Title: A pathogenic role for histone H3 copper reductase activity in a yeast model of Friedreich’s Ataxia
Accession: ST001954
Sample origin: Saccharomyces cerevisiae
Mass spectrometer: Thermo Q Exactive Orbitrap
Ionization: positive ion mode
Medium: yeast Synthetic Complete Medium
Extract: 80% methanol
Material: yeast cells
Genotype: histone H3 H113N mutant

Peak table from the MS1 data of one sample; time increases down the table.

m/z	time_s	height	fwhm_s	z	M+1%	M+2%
282.279	63	1.3e4	35	-	-	-
176.123	63	1.2e4	48	-	-	-
123.092	63	1.1e4	32	-	-	-
335.158	63	1.0e4	32	-	-	-
212.091	66	4.1e5	22	-	-	-
446.168	66	5.9e4	78	-	-	-
200.128	66	1.3e4	29	-	-	-
370.186	66	1.1e4	26	-	-	-
344.157	66	1.0e4	32	-	-	-
160.133	66	9.7e3	16	-	-	-
212.055	69	6.9e4	32	-	-	-
212.115	69	4.1e4	42	-	-	-
367.165	69	3.5e4	78	-	-	-
143.154	69	3.0e4	45	-	-	-
515.468	69	1.5e4	65	2	81	-
482.405	69	1.1e4	13	-	-	-
156.066	69	9.9e3	13	-	-	-
427.154	69	9.6e3	32	-	-	-
315.158	72	4.2e5	81	-	-	-
212.112	72	3.0e4	42	-	-	-
171.121	72	1.3e4	39	-	-	-
234.116	72	1.1e4	32	-	-	-
169.086	72	1.1e4	29	-	-	-
642.602	72	1.0e4	22	-	-	-
391.189	72	9.3e3	32	-	-	-
212.130	75	1.7e5	84	1	7	-
402.351	75	8.3e4	78	-	-	-
656.253	75	4.5e4	78	-	-	-
447.159	75	3.3e4	75	-	-	-
212.067	75	2.6e4	26	-	-	-
212.138	79	9.7e4	26	-	-	-
71.037	85	3.6e5	12	-	-	-
400.244	85	3.5e5	87	-	-	-
637.304	88	1.4e6	12	-	-	-
391.284	88	1.4e6	14	1	30	-
610.541	88	1.1e6	17	1	35	-
742.637	88	1.1e6	11	1	40	-
902.394	88	1.1e6	12	-	-	-
903.377	88	1.1e6	12	1	66	-
575.489	88	1.1e6	12	-	-	-
698.499	88	1.0e6	12	-	-	-
584.525	88	8.7e5	14	-	-	-
674.462	88	6.2e5	14	-	-	-
419.315	88	5.7e5	20	-	-	-
546.431	88	5.5e5	12	-	-	-
610.484	88	4.8e5	17	-	-	-
556.493	88	3.5e5	12	-	-	-
79.613	88	2.8e5	14	-	-	-
84.285	91	1.4e6	14	-	-	-
81.282	91	1.4e6	14	-	-	-
702.507	91	1.2e6	17	1	41	-
690.506	91	1.2e6	17	1	48	-
786.601	91	1.1e6	14	1	38	-
713.609	91	1.1e6	28	-	-	-
393.244	91	9.8e5	22	-	-	-
399.250	91	9.3e5	14	-	-	-
355.369	91	8.7e5	17	1	25	-
255.232	91	7.4e5	14	-	-	-
332.279	91	6.6e5	17	-	-	-
84.396	91	6.5e5	11	-	-	-
790.559	91	6.4e5	14	-	-	-
414.228	91	6.2e5	19	-	-	-
360.311	91	6.1e5	14	-	-	-
634.445	91	6.1e5	11	-	-	-
517.367	91	5.9e5	17	-	-	-
379.238	91	5.8e5	11	-	-	-
459.310	91	5.8e5	14	1	39	-
822.467	91	4.9e5	19	2	67	-
662.476	91	4.5e5	23	-	-	-
209.154	91	4.2e5	14	-	-	-
430.389	91	4.0e5	14	-	-	-
792.573	91	3.9e5	17	-	-	-
504.426	91	3.8e5	14	-	-	-
392.254	91	3.6e5	13	-	-	-
334.310	91	3.3e5	13	-	-	-
283.263	91	3.1e5	14	-	-	-
394.188	91	3.1e5	12	-	-	-
371.316	91	2.8e5	22	-	-	-
81.393	91	2.6e5	11	-	-	-
355.284	94	1.3e6	13	-	-	-
405.322	94	1.2e6	13	-	-	-
392.339	94	1.0e6	19	-	-	-
387.311	94	1.0e6	13	-	-	-
316.285	94	1.0e6	16	-	-	-
313.144	94	1.0e6	25	1	27	-
361.233	94	9.8e5	19	-	-	-
315.253	94	9.7e5	14	-	-	-
508.340	94	9.1e5	16	-	-	-
291.186	94	9.0e5	16	-	-	-
299.258	94	8.8e5	13	1	27	-
397.200	94	8.3e5	16	1	34	-
336.326	94	8.2e5	19	-	-	-
744.466	94	8.1e5	17	1	62	-
575.196	94	7.9e5	17	-	-	-
395.329	94	7.6e5	22	1	37	-
432.343	94	7.3e5	16	-	-	-
760.514	94	7.0e5	14	1	46	29
427.321	94	6.8e5	19	-	-	-
85.615	94	6.6e5	13	-	-	-
734.496	94	6.5e5	17	-	-	-
291.193	94	6.4e5	19	-	-	-
91.308	94	6.3e5	13	-	-	-
854.575	94	6.1e5	23	1	58	-
772.498	94	6.0e5	17	1	55	-
415.310	94	5.9e5	13	-	-	-
732.482	94	5.8e5	19	-	-	-
429.336	94	5.6e5	19	-	-	-
381.297	94	5.3e5	22	-	-	-
515.352	94	5.1e5	13	-	-	-
433.351	94	4.7e5	11	-	-	-
768.309	94	4.6e5	11	-	-	-
354.337	94	4.3e5	19	-	-	-
420.332	94	4.2e5	16	-	-	-
476.337	94	4.1e5	19	-	-	-
359.316	94	3.9e5	25	-	-	-
133.064	94	3.6e5	11	-	-	-
852.560	94	3.6e5	20	-	-	-
435.170	94	3.4e5	11	-	-	-
249.494	94	3.4e5	40	-	-	-
778.522	94	3.0e5	14	-	-	-
310.310	94	2.7e5	19	-	-	-
83.061	94	1.8e5	228	-	-	-
331.284	96	1.4e6	22	1	22	-
437.193	96	1.3e6	16	-	-	-
393.235	96	1.3e6	19	-	-	-
387.181	96	1.1e6	16	-	-	-
362.290	96	9.9e5	13	-	-	-
378.325	96	8.7e5	22	2	57	-
271.227	96	7.3e5	11	-	-	-
409.281	96	6.1e5	16	-	-	-
393.350	96	5.8e5	13	-	-	-
357.300	96	5.8e5	16	-	-	-
295.118	96	5.7e5	13	-	-	-
119.081	96	5.7e5	16	-	-	-
407.302	96	4.9e5	22	-	-	-
108.058	96	4.8e5	13	-	-	-
824.529	96	4.2e5	14	1	57	-
98.571	96	4.0e5	19	-	-	-
103.802	96	3.8e5	13	-	-	-
311.164	96	3.8e5	19	-	-	-
623.062	96	3.3e5	19	-	-	-
409.309	96	3.2e5	19	-	-	-
433.333	96	3.1e5	19	-	-	-
376.450	96	2.9e5	19	-	-	-
549.486	96	2.1e5	14	-	-	-
351.239	99	1.4e6	13	-	-	-
374.243	99	1.3e6	13	1	35	58
393.387	99	1.2e6	8	-	-	-
387.193	99	1.2e6	13	-	-	-
298.274	99	1.2e6	16	-	-	-
393.401	99	8.8e5	22	-	-	-
377.317	99	8.7e5	16	2	38	-
393.343	99	8.0e5	19	-	-	-
415.235	99	7.3e5	16	-	-	-
288.253	99	6.5e5	16	-	-	-
518.275	99	6.5e5	13	-	-	-
353.266	99	5.7e5	31	-	-	-
473.265	99	5.4e5	16	-	-	-
648.424	99	5.2e5	13	-	-	-
358.368	99	4.8e5	16	-	-	-
410.341	99	4.5e5	22	-	-	-
453.168	99	4.3e5	13	-	-	-
431.206	99	3.6e5	11	-	-	-
446.253	99	3.2e5	13	-	-	-
272.259	102	1.5e6	16	-	-	-
770.502	102	1.4e6	19	1	61	-
667.455	102	1.4e6	11	-	-	-
498.283	102	1.3e6	14	1	29	-
454.293	102	1.3e6	14	1	25	-
601.334	102	8.2e5	16	-	-	-
421.281	102	8.2e5	14	-	-	-
524.299	102	7.2e5	11	-	-	-
320.197	102	6.2e5	11	-	-	-
421.317	102	5.6e5	25	-	-	-
328.321	102	5.2e5	14	-	-	-
313.273	102	5.2e5	28	-	-	-
400.337	102	4.8e5	23	2	54	-
339.941	102	4.5e5	17	3	64	-
331.269	102	4.4e5	16	3	67	-
316.321	102	3.6e5	14	-	-	-
76.285	102	3.5e5	22	-	-	-
330.932	102	3.5e5	14	-	-	-
340.613	102	3.2e5	16	-	-	-
798.533	102	3.2e5	19	-	-	-
434.312	102	3.1e5	25	-	-	-
658.543	102	3.1e5	19	-	-	-
311.258	102	2.7e5	25	-	-	-
496.267	104	1.1e6	11	-	-	-
330.337	104	1.0e6	17	-	-	-
496.340	104	7.8e5	17	1	47	-
302.305	104	7.4e5	17	1	16	-
595.318	104	5.6e5	17	-	-	-
249.244	104	5.2e5	44	-	-	-
426.262	104	5.0e5	14	-	-	-
588.315	104	4.5e5	11	-	-	-
400.244	104	4.1e5	24	-	-	-
216.160	104	3.8e5	8	-	-	-
424.246	104	3.6e5	11	-	-	-
258.279	104	3.5e5	11	-	-	-
244.227	104	2.7e5	11	-	-	-
184.073	104	2.3e5	11	-	-	-
214.180	104	1.9e5	11	-	-	-
230.248	107	1.3e6	11	-	-	-
230.212	107	1.2e6	11	-	-	-
387.330	107	1.0e6	20	2	59	-
432.278	107	8.8e5	22	-	-	-
386.322	107	8.5e5	20	2	56	-
466.293	107	8.1e5	11	-	-	-
468.309	107	7.0e5	11	-	-	-
376.190	107	6.1e5	15	-	-	-
476.308	107	5.2e5	11	-	-	-
608.218	107	5.1e5	28	-	-	-
371.327	107	4.6e5	11	-	-	-
401.345	107	3.7e5	17	-	-	-
269.100	107	3.2e5	11	-	-	-
149.023	107	3.0e5	34	-	-	-
383.217	107	2.8e5	18	-	-	-
358.327	107	2.4e5	18	-	-	-
496.400	107	1.9e5	18	-	-	-
343.295	110	1.3e6	12	-	-	-
172.133	110	6.6e5	12	-	-	-
124.087	110	5.5e5	9	-	-	-
376.226	110	5.3e5	14	-	-	-
247.166	110	3.4e5	15	-	-	-
344.329	110	2.7e5	18	-	-	-
186.113	110	2.4e5	19	-	-	-
395.400	110	1.6e5	12	-	-	-
328.223	113	1.3e6	9	-	-	-
265.112	113	1.1e6	12	-	-	-
302.207	113	1.1e6	9	-	-	-
132.102	113	9.4e5	28	-	-	-
295.122	113	9.1e5	9	-	-	-
439.291	113	7.1e5	9	-	-	-
120.081	113	4.8e5	15	-	-	-
147.047	113	4.3e5	9	-	-	-
179.064	113	2.9e5	9	-	-	-
330.314	113	2.7e5	38	-	-	-
158.118	113	1.6e5	16	-	-	-
156.138	113	1.6e5	16	-	-	-
202.086	113	1.2e5	22	-	-	-
256.166	113	1.0e5	19	-	-	-
330.202	116	1.3e6	10	-	-	-
202.144	116	1.2e6	15	-	-	-
245.150	116	1.2e6	10	-	-	-
261.127	116	1.1e6	16	-	-	-
295.165	116	1.0e6	13	-	-	-
232.118	116	8.9e5	10	-	-	-
241.101	116	6.9e5	13	-	-	-
219.113	116	5.5e5	22	-	-	-
239.139	116	5.5e5	21	-	-	-
259.165	116	5.3e5	9	-	-	-
246.170	116	5.0e5	12	-	-	-
168.066	116	4.8e5	10	-	-	-
190.053	116	4.8e5	19	-	-	-
321.131	116	4.1e5	13	-	-	-
218.139	116	3.3e5	31	-	-	-
228.123	116	2.3e5	18	-	-	-
86.097	116	1.8e5	16	-	-	-
344.164	116	1.8e5	10	-	-	-
176.092	116	1.8e5	13	-	-	-
136.076	116	1.3e5	25	-	-	-
188.128	119	1.4e6	22	-	-	-
263.139	119	1.4e6	16	-	-	-
366.213	119	2.0e5	13	-	-	-
301.119	119	1.8e5	16	-	-	-
212.087	119	1.6e5	25	-	-	-
186.124	119	1.2e5	130	-	-	-
334.197	119	1.1e5	19	-	-	-
104.053	119	8.6e4	19	-	-	-
365.138	123	9.6e5	13	-	-	-
312.113	123	7.8e5	19	1	19	-
170.118	123	6.4e5	13	-	-	-
150.058	123	5.1e5	62	-	-	-
297.084	123	4.8e5	22	-	-	-
286.176	123	4.3e5	29	-	-	-
112.087	123	4.0e5	249	-	-	-
251.114	123	2.7e5	13	-	-	-
215.082	123	2.5e5	13	-	-	-
212.129	123	2.1e5	29	-	-	-
212.084	123	1.8e5	32	-	-	-
194.118	123	1.7e5	80	-	-	-
157.086	123	1.4e5	13	-	-	-
162.091	123	1.3e5	13	-	-	-
240.134	123	1.0e5	19	-	-	-
146.165	123	8.5e4	28	-	-	-
402.686	123	7.2e4	19	-	-	-
241.705	123	7.0e4	19	-	-	-
229.193	123	6.8e4	16	-	-	-
351.337	123	6.2e4	25	-	-	-
114.092	126	9.7e5	16	-	-	-
303.145	126	7.6e5	22	1	15	-
146.060	126	6.5e5	13	-	-	-
131.070	126	3.8e5	13	-	-	-
234.153	126	2.7e5	25	-	-	-
178.086	126	2.2e5	13	-	-	-
315.158	126	2.2e5	44	-	-	-
262.201	126	1.7e5	22	-	-	-
158.060	126	1.3e5	46	-	-	-
529.388	126	1.2e5	25	-	-	-
267.176	126	1.2e5	28	-	-	-
497.981	126	1.1e5	35	-	-	-
399.223	126	1.1e5	19	-	-	-
382.200	126	9.6e4	28	-	-	-
267.243	126	8.8e4	34	-	-	-
236.073	126	6.3e4	25	-	-	-
269.123	129	8.6e5	44	1	12	-
168.077	129	7.1e5	22	-	-	-
168.123	129	6.7e5	25	-	-	-
401.114	129	5.8e5	25	1	14	-
269.108	129	2.4e5	19	-	-	-
268.125	129	2.0e5	38	-	-	-
285.109	129	1.5e5	25	-	-	-
267.112	129	1.3e5	35	-	-	-
212.015	129	1.1e5	22	-	-	-
267.116	129	9.9e4	35	-	-	-
360.362	129	9.6e4	28	-	-	-
280.104	129	8.8e4	22	-	-	-
212.082	129	8.8e4	22	-	-	-
267.013	129	8.5e4	34	-	-	-
284.118	132	1.2e6	25	1	22	-
151.097	132	1.0e6	25	1	6	-
222.053	132	7.6e5	13	-	-	-
332.331	132	6.1e5	28	1	30	-
208.155	132	3.8e5	41	-	-	-
138.066	132	3.2e5	19	-	-	-
346.310	132	1.4e5	28	-	-	-
212.059	132	1.2e5	53	-	-	-
312.326	132	1.1e5	25	-	-	-
143.082	132	1.1e5	25	-	-	-
267.076	132	9.2e4	19	-	-	-
81.045	132	8.7e4	38	-	-	-
212.053	132	8.1e4	32	-	-	-
206.139	135	7.7e5	31	1	9	-
182.081	135	3.2e5	19	-	-	-
243.088	135	2.2e5	19	-	-	-
277.097	135	2.0e5	53	-	-	-
150.055	135	2.0e5	19	-	-	-
183.092	135	1.8e5	25	-	-	-
162.051	135	1.4e5	13	-	-	-
176.071	135	1.2e5	43	-	-	-
155.095	135	1.2e5	22	-	-	-
480.248	135	1.0e5	40	-	-	-
206.048	135	9.7e4	44	-	-	-
95.061	135	8.5e4	97	-	-	-
402.358	135	7.8e4	28	-	-	-
279.159	135	6.7e4	19	-	-	-
276.054	135	6.4e4	25	-	-	-
496.902	135	6.0e4	31	-	-	-
311.099	135	5.9e4	43	-	-	-
461.254	135	5.7e4	19	-	-	-
282.120	138	7.1e5	34	-	-	-
509.185	138	4.4e5	25	1	25	-
100.076	138	2.3e5	41	-	-	-
373.146	138	2.1e5	67	-	-	-
175.087	138	1.7e5	19	-	-	-
255.132	138	1.1e5	25	-	-	-
253.191	138	9.1e4	34	-	-	-
330.597	138	6.7e4	31	-	-	-
193.095	138	5.9e4	28	-	-	-
118.087	142	1.3e6	31	-	-	-
270.103	142	7.9e5	22	1	19	-
199.087	142	4.8e5	22	-	-	-
110.060	142	3.5e5	16	-	-	-
163.058	142	1.4e5	19	-	-	-
110.072	142	7.7e4	40	-	-	-
284.331	142	7.5e4	28	-	-	-
461.136	142	5.1e4	19	-	-	-
211.108	142	4.8e4	28	-	-	-
304.300	145	5.5e5	34	1	24	-
148.065	145	2.1e5	12	-	-	-
272.082	145	1.8e5	19	-	-	-
162.053	145	1.1e5	12	-	-	-
235.119	145	9.6e4	22	-	-	-
235.081	145	7.9e4	44	-	-	-
318.279	145	7.5e4	25	-	-	-
241.129	145	7.4e4	64	-	-	-
353.120	145	5.8e4	37	-	-	-
278.107	145	5.2e4	25	-	-	-
148.097	148	4.1e5	12	-	-	-
442.257	148	1.6e5	41	-	-	-
290.038	148	7.6e4	18	-	-	-
259.093	148	7.0e4	28	-	-	-
142.098	148	6.4e4	47	-	-	-
331.269	148	5.0e4	12	-	-	-
170.092	151	1.4e6	25	1	6	-
161.092	151	8.7e5	31	1	7	38
420.270	151	2.0e5	12	-	-	-
141.102	151	2.0e5	38	-	-	-
159.031	151	1.9e5	15	-	-	-
148.018	151	1.9e5	19	-	-	-
120.048	151	1.8e5	24	-	-	-
79.014	151	1.7e5	9	-	-	-
256.300	151	1.6e5	28	-	-	-
79.003	151	1.4e5	15	-	-	-
80.021	151	1.2e5	21	-	-	-
96.048	151	1.1e5	18	-	-	-
296.099	151	9.5e4	31	-	-	-
492.162	151	7.5e4	18	-	-	-
476.167	151	6.8e4	19	-	-	-
495.894	151	6.4e4	37	-	-	-
